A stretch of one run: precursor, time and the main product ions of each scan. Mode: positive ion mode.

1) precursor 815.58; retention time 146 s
64.105; I=88 / 452.785; I=6 / 815.580; I=999

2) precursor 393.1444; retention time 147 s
246.115; I=120 / 273.102; I=43 / 305.128; I=78 / 333.123; I=999 / 334.126; I=121

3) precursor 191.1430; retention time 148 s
61.011; I=47 / 69.070; I=100 / 93.070; I=55 / 95.086; I=39 / 105.070; I=27 / 105.963; I=29 / 107.086; I=77 / 109.101; I=39 / 121.065; I=127 / 121.101; I=73 / 131.085; I=57 / 133.101; I=83 / 135.080; I=62 / 135.117; I=33 / 145.101; I=40 / 147.117; I=171 / 149.096; I=45 / 149.133; I=85 / 150.951; I=45 / 163.148; I=26 / 173.132; I=124 / 191.143; I=999

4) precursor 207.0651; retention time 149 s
85.029; I=49 / 91.055; I=384 / 119.049; I=999 / 119.086; I=48 / 120.053; I=57 / 147.044; I=921 / 147.117; I=60 / 148.047; I=54 / 157.039; I=121 / 161.132; I=73 / 164.047; I=51 / 175.039; I=806 / 176.043; I=59 / 179.070; I=122 / 184.969; I=118 / 189.128; I=48 / 192.041; I=190 / 207.065; I=256

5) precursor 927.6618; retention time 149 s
927.661; I=999

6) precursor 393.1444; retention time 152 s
245.107; I=41 / 246.115; I=132 / 273.102; I=59 / 305.128; I=84 / 333.123; I=999 / 334.126; I=125 / 393.144; I=64

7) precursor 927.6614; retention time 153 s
65.239; I=22 / 927.660; I=999

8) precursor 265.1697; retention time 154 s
108.081; I=256 / 117.070; I=92 / 119.073; I=40 / 120.081; I=47 / 130.065; I=46 / 132.081; I=89 / 134.096; I=999 / 135.099; I=56 / 144.081; I=70 / 156.081; I=47 / 158.096; I=118 / 170.096; I=44 / 208.112; I=68 / 222.128; I=225 / 233.119; I=67 / 236.144; I=259 / 248.143; I=145 / 250.146; I=224 / 265.169; I=628

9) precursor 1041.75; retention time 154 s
1040.745; I=826 / 1041.748; I=999

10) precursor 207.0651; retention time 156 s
91.055; I=393 / 119.049; I=999 / 119.086; I=43 / 120.052; I=51 / 147.044; I=898 / 148.047; I=54 / 157.039; I=113 / 161.132; I=79 / 164.047; I=52 / 175.039; I=826 / 176.042; I=75 / 179.070; I=129 / 184.969; I=72 / 189.127; I=41 / 192.042; I=154 / 207.065; I=257

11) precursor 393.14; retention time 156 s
114.092; I=128 / 149.023; I=152 / 150.026; I=78 / 246.115; I=114 / 305.129; I=75 / 333.123; I=999 / 334.127; I=114 / 393.145; I=57

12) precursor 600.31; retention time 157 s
64.010; I=195 / 114.091; I=50 / 147.044; I=44 / 175.039; I=373 / 176.042; I=66 / 177.163; I=54 / 207.065; I=999 / 208.068; I=119

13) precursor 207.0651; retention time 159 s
91.055; I=351 / 119.049; I=999 / 120.052; I=51 / 147.044; I=886 / 148.047; I=51 / 157.039; I=98 / 161.132; I=84 / 163.111; I=60 / 164.047; I=66 / 175.039; I=806 / 176.042; I=57 / 179.070; I=132 / 184.969; I=129 / 192.041; I=177 / 207.065; I=303

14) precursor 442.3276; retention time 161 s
96.081; I=40 / 114.091; I=999 / 132.102; I=47 / 209.164; I=50 / 227.175; I=82 / 228.159; I=305 / 245.186; I=105 / 340.259; I=44 / 341.242; I=83 / 358.269; I=54

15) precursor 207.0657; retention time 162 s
91.055; I=394 / 119.049; I=999 / 119.086; I=45 / 120.053; I=46 / 147.044; I=859 / 148.047; I=68 / 149.096; I=44 / 157.039; I=122 / 161.132; I=63 / 164.046; I=84 / 174.985; I=49 / 175.039; I=846 / 176.042; I=60 / 179.070; I=157 / 184.969; I=206 / 189.128; I=50 / 192.041; I=182 / 207.065; I=319

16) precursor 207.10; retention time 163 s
91.055; I=396 / 119.049; I=999 / 120.053; I=57 / 147.044; I=914 / 148.048; I=56 / 157.040; I=108 / 164.047; I=80 / 175.039; I=807 / 176.043; I=61 / 179.071; I=146 / 184.969; I=187 / 189.127; I=41 / 192.042; I=187

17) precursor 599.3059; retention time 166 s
137.060; I=86 / 147.044; I=70 / 175.039; I=429 / 177.164; I=61 / 186.076; I=67 / 207.065; I=999

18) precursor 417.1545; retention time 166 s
114.091; I=123 / 131.049; I=88 / 163.075; I=87 / 167.070; I=999 / 173.060; I=249 / 181.049; I=579 / 191.070; I=302

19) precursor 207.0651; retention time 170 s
91.055; I=362 / 119.049; I=999 / 120.052; I=47 / 147.044; I=839 / 148.047; I=48 / 157.039; I=104 / 164.046; I=77 / 175.039; I=788 / 176.042; I=64 / 179.070; I=127 / 184.969; I=82 / 189.127; I=41 / 192.041; I=193 / 207.065; I=293

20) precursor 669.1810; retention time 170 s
175.038; I=133 / 207.065; I=214 / 301.070; I=999 / 302.073; I=65

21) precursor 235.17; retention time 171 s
69.070; I=191 / 81.070; I=247 / 93.070; I=291 / 95.086; I=229 / 105.070; I=205 / 107.086; I=384 / 119.086; I=402 / 121.101; I=239 / 133.101; I=370 / 135.080; I=221 / 139.075; I=239 / 147.080; I=275 / 147.117; I=219 / 153.091; I=317 / 159.117; I=100 / 161.132; I=337 / 175.111; I=100 / 175.148; I=312 / 179.107; I=324 / 189.164; I=328 / 217.159; I=594 / 235.169; I=999

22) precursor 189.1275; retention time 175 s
55.055; I=21 / 79.022; I=41 / 81.070; I=21 / 95.086; I=19 / 105.070; I=50 / 107.085; I=19 / 119.086; I=198 / 131.085; I=19 / 133.101; I=268 / 144.947; I=71 / 145.101; I=48 / 147.080; I=82 / 147.117; I=133 / 156.093; I=55 / 159.081; I=20 / 161.096; I=61 / 161.132; I=224 / 171.117; I=137 / 174.104; I=442 / 175.107; I=37 / 187.111; I=41 / 189.127; I=999

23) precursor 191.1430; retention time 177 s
67.055; I=109 / 71.050; I=247 / 81.070; I=94 / 85.065; I=96 / 95.049; I=114 / 95.086; I=101 / 105.070; I=178 / 107.086; I=527 / 109.065; I=121 / 109.101; I=635 / 121.065; I=99 / 121.101; I=425 / 123.080; I=145 / 131.085; I=381 / 133.101; I=294 / 135.080; I=457 / 145.101; I=129 / 147.117; I=233 / 149.096; I=126 / 149.132; I=148 / 173.132; I=524 / 191.143; I=999

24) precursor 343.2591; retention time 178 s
98.097; I=119 / 114.091; I=999 / 132.102; I=83 / 227.175; I=41 / 228.159; I=180 / 245.185; I=67

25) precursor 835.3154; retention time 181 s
175.037; I=70 / 205.047; I=999 / 218.054; I=43 / 412.150; I=87 / 415.135; I=168 / 425.156; I=379 / 426.161; I=41 / 429.151; I=188 / 455.167; I=55

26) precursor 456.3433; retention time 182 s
114.091; I=999 / 209.164; I=57 / 227.175; I=96 / 228.159; I=337 / 245.186; I=96 / 340.260; I=41 / 341.243; I=93 / 358.270; I=66

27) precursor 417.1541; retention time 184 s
107.049; I=51 / 167.070; I=999 / 173.060; I=222 / 181.049; I=485 / 191.070; I=159 / 205.086; I=64 / 233.080; I=59

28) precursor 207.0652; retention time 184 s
91.055; I=369 / 93.070; I=54 / 119.049; I=999 / 119.085; I=71 / 121.065; I=56 / 123.081; I=85 / 136.052; I=95 / 147.044; I=828 / 147.116; I=63 / 148.047; I=57 / 149.096; I=62 / 151.075; I=129 / 157.040; I=86 / 161.132; I=215 / 164.046; I=253 / 174.031; I=64 / 174.985; I=72 / 175.039; I=724 / 179.070; I=326 / 184.969; I=362 / 192.041; I=250 / 207.065; I=581

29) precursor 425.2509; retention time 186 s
83.053; I=33 / 95.085; I=35 / 114.091; I=181 / 425.250; I=999

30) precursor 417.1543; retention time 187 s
64.928; I=65 / 167.070; I=999 / 168.073; I=51 / 173.059; I=201 / 181.049; I=504 / 191.070; I=242 / 233.081; I=50

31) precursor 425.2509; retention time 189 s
76.086; I=19 / 80.104; I=20 / 81.070; I=23 / 114.091; I=45 / 170.862; I=18 / 187.148; I=21 / 273.038; I=24 / 425.251; I=999

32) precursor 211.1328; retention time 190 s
55.018; I=151 / 67.055; I=366 / 69.070; I=207 / 79.055; I=203 / 81.070; I=995 / 83.086; I=110 / 91.055; I=434 / 93.070; I=180 / 95.086; I=171 / 97.065; I=246 / 105.070; I=526 / 107.086; I=177 / 109.065; I=177 / 119.086; I=550 / 121.101; I=355 / 123.117; I=451 / 129.070; I=159 / 133.101; I=182 / 147.117; I=999 / 157.101; I=371 / 165.127; I=127 / 175.112; I=282

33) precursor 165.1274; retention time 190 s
57.034; I=59 / 67.055; I=167 / 79.055; I=158 / 81.070; I=400 / 83.050; I=64 / 91.055; I=191 / 93.070; I=249 / 95.049; I=46 / 95.086; I=139 / 97.065; I=117 / 105.070; I=361 / 107.086; I=221 / 109.065; I=116 / 115.964; I=161 / 119.086; I=356 / 121.101; I=514 / 123.080; I=69 / 123.117; I=107 / 142.967; I=120 / 147.117; I=876 / 148.120; I=51 / 165.127; I=999

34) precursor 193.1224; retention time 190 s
67.055; I=193 / 79.055; I=131 / 81.070; I=262 / 91.055; I=296 / 93.070; I=187 / 95.050; I=142 / 95.086; I=127 / 97.065; I=191 / 105.070; I=401 / 107.086; I=149 / 109.065; I=181 / 119.086; I=563 / 129.070; I=131 / 133.065; I=203 / 133.101; I=614 / 147.117; I=877 / 149.096; I=260 / 157.101; I=700 / 161.060; I=205 / 175.112; I=999 / 175.148; I=385 / 193.122; I=604

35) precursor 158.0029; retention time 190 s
55.935; I=258 / 72.938; I=43 / 78.998; I=195 / 88.969; I=42 / 90.948; I=61 / 97.008; I=271 / 106.992; I=999 / 107.951; I=53 / 115.964; I=99 / 117.960; I=61 / 125.003; I=934 / 128.951; I=319 / 135.945; I=151 / 146.961; I=77 / 153.956; I=49

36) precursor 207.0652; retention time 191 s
91.055; I=407 / 105.070; I=91 / 107.086; I=70 / 115.964; I=132 / 119.049; I=999 / 119.086; I=172 / 123.044; I=70 / 133.101; I=84 / 136.052; I=101 / 147.044; I=925 / 148.048; I=75 / 151.075; I=211 / 157.040; I=90 / 161.132; I=570 / 164.047; I=373 / 174.984; I=79 / 175.039; I=697 / 179.070; I=494 / 184.969; I=450 / 189.127; I=87 / 192.042; I=312 / 207.065; I=813

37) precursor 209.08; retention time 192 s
55.018; I=113 / 75.044; I=104 / 91.055; I=189 / 93.034; I=299 / 93.070; I=223 / 95.050; I=86 / 97.065; I=113 / 103.054; I=114 / 106.041; I=514 / 121.065; I=744 / 125.060; I=232 / 149.060; I=999 / 153.054; I=98 / 153.091; I=154 / 163.075; I=95 / 167.070; I=95 / 177.055; I=385 / 181.086; I=186 / 185.927; I=195 / 186.927; I=154 / 203.938; I=328 / 209.081; I=218

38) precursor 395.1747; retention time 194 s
98.097; I=999 / 182.154; I=150 / 311.117; I=500 / 312.119; I=40

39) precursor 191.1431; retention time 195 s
67.055; I=149 / 71.050; I=316 / 81.070; I=135 / 85.065; I=133 / 93.070; I=129 / 97.065; I=149 / 105.070; I=205 / 105.963; I=172 / 107.086; I=733 / 109.101; I=692 / 119.085; I=134 / 121.065; I=138 / 121.101; I=584 / 123.081; I=174 / 131.085; I=379 / 133.101; I=376 / 135.080; I=272 / 145.101; I=137 / 147.117; I=316 / 149.132; I=226 / 173.132; I=598 / 191.143; I=999

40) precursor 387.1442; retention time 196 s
65.071; I=166 / 135.080; I=88 / 137.060; I=999 / 151.039; I=92 / 167.070; I=264 / 173.059; I=44 / 181.049; I=325 / 191.070; I=127

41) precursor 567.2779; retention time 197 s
64.974; I=244 / 65.895; I=36 / 90.869; I=35 / 114.091; I=61 / 167.070; I=65 / 168.853; I=37 / 178.844; I=31 / 201.036; I=48 / 209.166; I=32 / 228.160; I=43 / 273.145; I=56 / 275.103; I=38 / 331.100; I=180 / 405.225; I=159 / 567.276; I=999

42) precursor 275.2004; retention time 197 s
55.055; I=268 / 67.055; I=239 / 69.070; I=286 / 79.055; I=247 / 81.070; I=368 / 91.055; I=314 / 93.070; I=293 / 95.086; I=263 / 105.070; I=693 / 107.085; I=384 / 109.101; I=230 / 119.085; I=590 / 121.101; I=195 / 131.086; I=292 / 133.101; I=999 / 145.101; I=336 / 147.117; I=621 / 149.096; I=170 / 159.116; I=228 / 202.086; I=302 / 230.117; I=177 / 275.199; I=910

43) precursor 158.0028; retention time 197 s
55.935; I=261 / 72.938; I=42 / 74.938; I=41 / 78.997; I=179 / 88.969; I=44 / 90.948; I=56 / 97.008; I=293 / 106.992; I=943 / 107.950; I=50 / 115.964; I=121 / 117.959; I=70 / 125.002; I=999 / 128.951; I=302 / 135.945; I=163 / 146.961; I=83 / 153.956; I=61

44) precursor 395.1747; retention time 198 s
98.097; I=999 / 182.154; I=157 / 311.117; I=520 / 312.119; I=47

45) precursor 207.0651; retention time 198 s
91.055; I=412 / 115.964; I=139 / 119.049; I=999 / 119.086; I=96 / 123.080; I=108 / 136.052; I=118 / 147.044; I=950 / 149.023; I=98 / 149.060; I=76 / 151.075; I=286 / 157.040; I=72 / 161.132; I=275 / 164.047; I=468 / 174.031; I=98 / 174.985; I=92 / 175.039; I=538 / 177.054; I=67 / 179.070; I=529 / 184.969; I=476 / 189.127; I=82 / 192.042; I=280 / 207.065; I=919

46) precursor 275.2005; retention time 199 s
55.055; I=221 / 67.055; I=351 / 69.070; I=240 / 79.055; I=269 / 81.070; I=421 / 91.055; I=452 / 93.070; I=386 / 95.086; I=299 / 105.070; I=814 / 107.086; I=367 / 109.101; I=180 / 119.086; I=711 / 120.089; I=149 / 121.101; I=248 / 131.086; I=260 / 133.101; I=999 / 134.104; I=179 / 145.101; I=351 / 147.117; I=639 / 149.096; I=198 / 159.117; I=210 / 275.200; I=620

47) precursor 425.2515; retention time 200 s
61.924; I=49 / 64.906; I=36 / 82.991; I=34 / 95.085; I=52 / 165.092; I=66 / 165.919; I=43 / 174.114; I=47 / 197.945; I=40 / 211.978; I=45 / 425.250; I=999

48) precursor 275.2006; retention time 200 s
55.055; I=203 / 67.055; I=242 / 69.070; I=195 / 79.055; I=229 / 81.070; I=429 / 83.086; I=161 / 91.055; I=376 / 93.070; I=284 / 95.086; I=274 / 105.070; I=660 / 107.086; I=333 / 109.101; I=168 / 119.086; I=608 / 121.101; I=202 / 131.086; I=228 / 133.101; I=999 / 145.101; I=283 / 147.117; I=591 / 159.117; I=195 / 161.132; I=163 / 163.111; I=156 / 275.200; I=865

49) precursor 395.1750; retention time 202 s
64.085; I=49 / 64.088; I=41 / 98.097; I=999 / 182.154; I=165 / 311.117; I=547 / 312.119; I=51

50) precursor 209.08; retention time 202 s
55.018; I=121 / 75.045; I=131 / 85.029; I=118 / 91.055; I=233 / 93.034; I=319 / 93.070; I=184 / 103.055; I=140 / 106.042; I=613 / 117.959; I=98 / 121.065; I=866 / 125.060; I=260 / 131.049; I=118 / 149.060; I=999 / 153.091; I=147 / 167.070; I=154 / 177.054; I=513 / 181.086; I=167 / 184.969; I=107 / 185.928; I=229 / 186.926; I=168 / 203.938; I=559 / 209.081; I=215

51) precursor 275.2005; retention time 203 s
55.055; I=273 / 67.055; I=315 / 69.070; I=240 / 79.055; I=272 / 81.070; I=489 / 91.055; I=529 / 93.070; I=527 / 95.086; I=494 / 105.070; I=881 / 107.086; I=500 / 119.086; I=819 / 121.101; I=312 / 131.085; I=251 / 133.101; I=999 / 134.104; I=209 / 135.080; I=192 / 145.101; I=290 / 147.117; I=726 / 149.096; I=248 / 159.116; I=247 / 163.112; I=194 / 275.200; I=751

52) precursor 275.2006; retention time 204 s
55.055; I=226 / 67.055; I=299 / 69.070; I=255 / 79.055; I=284 / 81.070; I=545 / 91.055; I=503 / 93.070; I=424 / 95.086; I=364 / 105.070; I=877 / 107.086; I=300 / 109.101; I=183 / 119.086; I=947 / 121.101; I=261 / 131.085; I=302 / 133.101; I=988 / 135.117; I=174 / 145.101; I=284 / 147.117; I=914 / 149.096; I=203 / 159.117; I=269 / 161.132; I=206 / 275.200; I=999

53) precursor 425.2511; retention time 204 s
51.061; I=31 / 67.919; I=34 / 81.070; I=67 / 93.070; I=37 / 95.086; I=40 / 97.065; I=38 / 109.101; I=35 / 114.092; I=51 / 133.063; I=33 / 155.095; I=38 / 163.092; I=31 / 165.091; I=53 / 251.845; I=38 / 262.034; I=38 / 354.733; I=33 / 422.423; I=36 / 425.250; I=999

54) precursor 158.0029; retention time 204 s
55.935; I=247 / 72.938; I=44 / 78.997; I=200 / 88.969; I=45 / 90.948; I=56 / 97.008; I=308 / 106.992; I=999 / 107.951; I=52 / 115.964; I=104 / 117.960; I=68 / 125.003; I=992 / 128.951; I=317 / 135.945; I=162 / 146.961; I=79 / 153.956; I=48

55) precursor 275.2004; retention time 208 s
55.055; I=262 / 64.024; I=472 / 67.055; I=369 / 69.070; I=247 / 79.055; I=247 / 81.070; I=510 / 91.055; I=575 / 93.070; I=442 / 95.086; I=432 / 105.070; I=946 / 107.086; I=382 / 109.101; I=192 / 119.086; I=857 / 121.101; I=260 / 131.086; I=350 / 133.101; I=999 / 145.101; I=317 / 147.117; I=956 / 159.116; I=402 / 161.132; I=324 / 257.190; I=185 / 275.200; I=962

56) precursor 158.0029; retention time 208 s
55.935; I=260 / 74.938; I=46 / 78.997; I=197 / 88.969; I=43 / 90.948; I=58 / 97.008; I=310 / 106.992; I=999 / 107.951; I=54 / 115.964; I=124 / 117.960; I=69 / 125.003; I=972 / 128.951; I=301 / 135.945; I=155 / 146.961; I=87 / 153.956; I=46

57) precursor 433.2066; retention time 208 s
55.055; I=65 / 83.050; I=102 / 111.044; I=235 / 127.075; I=60 / 155.070; I=999 / 156.073; I=49 / 173.081; I=190 / 217.107; I=81

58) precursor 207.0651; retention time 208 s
64.021; I=210 / 91.055; I=363 / 105.070; I=84 / 107.086; I=82 / 115.964; I=198 / 119.049; I=999 / 119.086; I=86 / 123.080; I=109 / 136.052; I=190 / 147.044; I=803 / 147.117; I=92 / 149.060; I=138 / 151.075; I=290 / 161.132; I=273 / 164.047; I=613 / 174.031; I=94 / 174.985; I=125 / 175.039; I=502 / 179.070; I=708 / 184.969; I=635 / 192.041; I=347 / 207.065; I=960

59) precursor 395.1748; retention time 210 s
98.097; I=999 / 182.154; I=159 / 311.117; I=522 / 312.118; I=46

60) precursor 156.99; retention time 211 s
53.940; I=44 / 74.938; I=171 / 78.997; I=187 / 92.948; I=61 / 97.008; I=319 / 106.992; I=954 / 115.964; I=568 / 125.002; I=999 / 126.955; I=61 / 133.974; I=97

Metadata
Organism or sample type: Euphorbiaceae
Mass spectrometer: Q-Exactive Plus
Preparation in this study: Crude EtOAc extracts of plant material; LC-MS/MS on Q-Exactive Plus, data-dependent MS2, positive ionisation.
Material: plant crude extract
Setting: New Caledonia
Extract: ethyl acetate
Method: Q-Exactive Plus, ddMS2, positive mode
Data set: New Caledonian Euphorbiaceae part2
